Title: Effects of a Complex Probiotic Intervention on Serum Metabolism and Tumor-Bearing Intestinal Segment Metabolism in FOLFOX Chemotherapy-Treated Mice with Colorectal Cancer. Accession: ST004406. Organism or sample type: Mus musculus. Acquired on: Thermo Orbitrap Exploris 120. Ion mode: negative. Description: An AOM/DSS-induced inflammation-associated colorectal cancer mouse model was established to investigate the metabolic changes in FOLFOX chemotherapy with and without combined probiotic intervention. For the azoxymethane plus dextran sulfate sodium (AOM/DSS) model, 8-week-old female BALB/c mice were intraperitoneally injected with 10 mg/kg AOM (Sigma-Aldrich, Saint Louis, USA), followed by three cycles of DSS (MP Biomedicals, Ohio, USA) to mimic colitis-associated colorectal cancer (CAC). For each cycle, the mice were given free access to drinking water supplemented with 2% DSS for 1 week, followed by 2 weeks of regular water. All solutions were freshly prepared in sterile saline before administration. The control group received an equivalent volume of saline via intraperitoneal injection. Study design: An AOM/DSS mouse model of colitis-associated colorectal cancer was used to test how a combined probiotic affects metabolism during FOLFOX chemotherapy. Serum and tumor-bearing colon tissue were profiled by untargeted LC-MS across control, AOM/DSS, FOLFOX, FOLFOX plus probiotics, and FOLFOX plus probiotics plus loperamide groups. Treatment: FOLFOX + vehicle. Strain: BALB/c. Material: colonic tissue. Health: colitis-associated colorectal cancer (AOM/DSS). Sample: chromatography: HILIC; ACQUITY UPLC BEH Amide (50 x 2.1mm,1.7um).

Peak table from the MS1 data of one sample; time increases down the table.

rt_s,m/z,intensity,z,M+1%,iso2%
40,119.036,7.8e5,-,-,-
40,125.060,5.0e5,-,-,-
40,157.086,4.7e5,-,-,-
40,294.045,3.1e5,-,-,-
40,237.060,2.5e5,-,-,-
40,283.254,1.6e5,-,-,-
41,287.087,1.2e6,-,-,-
41,262.570,5.2e5,-,-,-
41,915.543,3.4e5,-,-,-
41,263.043,3.2e5,-,-,-
41,235.020,2.1e5,-,-,-
42,819.548,1.4e6,1,50,-
42,821.561,1.1e6,1,48,-
42,525.231,5.5e5,-,-,-
42,933.584,5.2e5,-,-,-
42,717.524,5.1e5,-,-,-
42,934.561,3.8e5,-,-,-
42,411.273,3.5e5,-,-,-
42,905.548,3.4e5,-,-,-
42,381.124,2.6e5,-,-,-
42,954.544,2.5e5,-,-,-
42,124.573,2.4e5,-,-,-
42,190.007,2.3e5,-,-,-
42,712.489,2.2e5,-,-,-
42,389.289,1.9e5,-,-,-
42,90.027,1.7e5,-,-,-
42,224.067,1.6e5,-,-,-
42,159.029,1.5e5,-,-,-
42,269.247,1.4e5,-,-,-
42,501.287,1.6e6,1,23,-
42,531.297,1.2e6,-,-,-
42,180.033,9.1e5,-,-,-
42,225.112,7.9e5,-,-,-
42,367.098,7.2e5,-,-,-
42,543.240,4.7e5,-,-,-
42,315.082,4.5e5,-,-,-
42,308.634,4.4e5,-,-,-
42,389.268,4.4e5,-,-,-
42,795.545,4.0e5,1,59,-
42,906.531,3.8e5,-,-,-
42,72.993,3.5e5,-,-,-
42,700.331,3.4e5,-,-,-
42,133.050,3.3e5,-,-,-
42,793.534,3.3e5,-,-,-
42,730.882,3.2e5,-,-,-
42,698.314,3.2e5,-,-,-
42,460.253,2.9e5,-,-,-
42,688.490,2.8e5,-,-,-
42,702.346,2.8e5,-,-,-
42,702.504,2.2e5,-,-,-
42,932.549,2.1e5,-,-,-
42,518.274,2.1e5,-,-,-
42,338.054,2.1e5,-,-,-
42,470.274,2.1e5,-,-,-
42,401.082,1.9e5,-,-,-
43,205.028,1.0e6,-,-,-
43,947.598,5.7e5,-,-,-
43,846.577,5.6e5,-,-,-
43,931.569,5.4e5,-,-,-
43,397.258,4.3e5,-,-,-
43,729.875,3.8e5,2,52,-
43,311.167,3.3e5,-,-,-
43,465.302,3.0e5,-,-,-
43,297.065,2.8e5,-,-,-
43,354.081,2.6e5,-,-,-
43,305.170,2.3e5,-,-,-
43,872.594,2.2e5,-,-,-
43,380.045,2.1e5,-,-,-
43,229.012,2.0e5,-,-,-
43,74.024,1.6e5,-,-,-
43,280.066,1.5e5,-,-,-
44,262.069,1.7e6,-,-,-
44,537.286,1.2e6,1,39,-
44,511.165,1.2e6,1,28,-
44,701.312,9.5e5,-,-,-
44,322.113,8.8e5,-,-,-
44,124.971,6.7e5,-,-,-
44,350.600,5.2e5,-,-,-
44,293.050,4.5e5,-,-,-
44,949.611,4.3e5,1,65,-
44,513.202,3.7e5,-,-,-
44,210.016,3.5e5,-,-,-
44,91.055,3.3e5,-,-,-
44,305.086,3.0e5,-,-,-
44,448.207,2.7e5,-,-,-
44,547.291,2.6e5,-,-,-
44,528.261,2.6e5,-,-,-
44,120.979,2.1e5,-,-,-
44,154.014,1.8e5,-,-,-
44,248.034,1.7e5,-,-,-
44,445.188,1.7e5,-,-,-
44,177.990,1.7e5,-,-,-
44,433.217,9.7e5,1,21,-
44,130.014,9.2e5,-,-,-
44,172.024,6.1e5,-,-,-
44,162.040,5.4e5,-,-,-
44,930.575,4.8e5,-,-,-
44,323.097,4.0e5,-,-,-
44,416.192,3.2e5,-,-,-
44,255.093,2.3e5,-,-,-
